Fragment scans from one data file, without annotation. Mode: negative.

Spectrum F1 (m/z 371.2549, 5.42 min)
strong (>30%): 371.2549

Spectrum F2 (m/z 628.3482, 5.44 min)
strong (>30%): 628.3481

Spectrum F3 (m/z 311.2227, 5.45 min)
strong (>30%): 311.2228
medium (5-30%): 293.2119

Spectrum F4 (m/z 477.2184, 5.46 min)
strong (>30%): 271.1914 475.2024 477.2186
medium (5-30%): 272.1947

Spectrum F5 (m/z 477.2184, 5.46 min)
strong (>30%): 477.2183
medium (5-30%): 407.1393
weak (<5%): 392.1534

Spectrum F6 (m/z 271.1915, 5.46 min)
strong (>30%): 271.1915

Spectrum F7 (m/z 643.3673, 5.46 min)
strong (>30%): 61.9881
weak (<5%): 580.3711

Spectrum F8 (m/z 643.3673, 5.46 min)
strong (>30%): 61.9881

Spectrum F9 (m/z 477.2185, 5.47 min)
strong (>30%): 477.2182
weak (<5%): 392.1537 407.1396

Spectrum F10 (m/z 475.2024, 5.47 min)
strong (>30%): 475.2036
weak (<5%): 417.1232 432.1458 460.1793

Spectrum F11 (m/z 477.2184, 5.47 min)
strong (>30%): 477.2179
medium (5-30%): 116.0506 407.1388

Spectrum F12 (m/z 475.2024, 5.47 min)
strong (>30%): 359.2803 437.1506 475.2025
medium (5-30%): 360.2845 438.1538

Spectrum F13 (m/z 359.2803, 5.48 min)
strong (>30%): 359.2804

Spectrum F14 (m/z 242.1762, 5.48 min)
strong (>30%): 242.1762

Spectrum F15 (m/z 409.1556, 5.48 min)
strong (>30%): 409.1557

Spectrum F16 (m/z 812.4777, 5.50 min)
strong (>30%): 812.4777

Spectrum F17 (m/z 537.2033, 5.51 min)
strong (>30%): 537.2031

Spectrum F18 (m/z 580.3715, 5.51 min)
strong (>30%): 580.3716

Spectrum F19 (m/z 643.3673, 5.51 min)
strong (>30%): 61.9881
medium (5-30%): 643.3682
weak (<5%): 580.3723

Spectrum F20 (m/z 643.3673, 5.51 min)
strong (>30%): 61.9881 643.3662
medium (5-30%): 580.3712

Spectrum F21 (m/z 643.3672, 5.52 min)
strong (>30%): 61.9881 643.3681
medium (5-30%): 580.3719

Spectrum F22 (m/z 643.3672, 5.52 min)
strong (>30%): 61.9880 643.3669
medium (5-30%): 580.3717

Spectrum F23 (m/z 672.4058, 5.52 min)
strong (>30%): 624.3978 670.4033 672.4059
medium (5-30%): 625.4008

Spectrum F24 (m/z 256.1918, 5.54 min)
strong (>30%): 214.1815 256.1921

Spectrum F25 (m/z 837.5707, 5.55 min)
strong (>30%): 837.5708

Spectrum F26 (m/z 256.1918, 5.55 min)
strong (>30%): 214.1815 256.1921

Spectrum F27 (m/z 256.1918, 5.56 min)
strong (>30%): 256.1918

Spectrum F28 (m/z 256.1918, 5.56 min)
strong (>30%): 214.1814 256.1920

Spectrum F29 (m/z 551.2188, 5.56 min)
strong (>30%): 551.2197
medium (5-30%): 155.0378 311.0829

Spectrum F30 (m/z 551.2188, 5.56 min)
strong (>30%): 256.1918
medium (5-30%): 257.1950 493.2136 551.2190
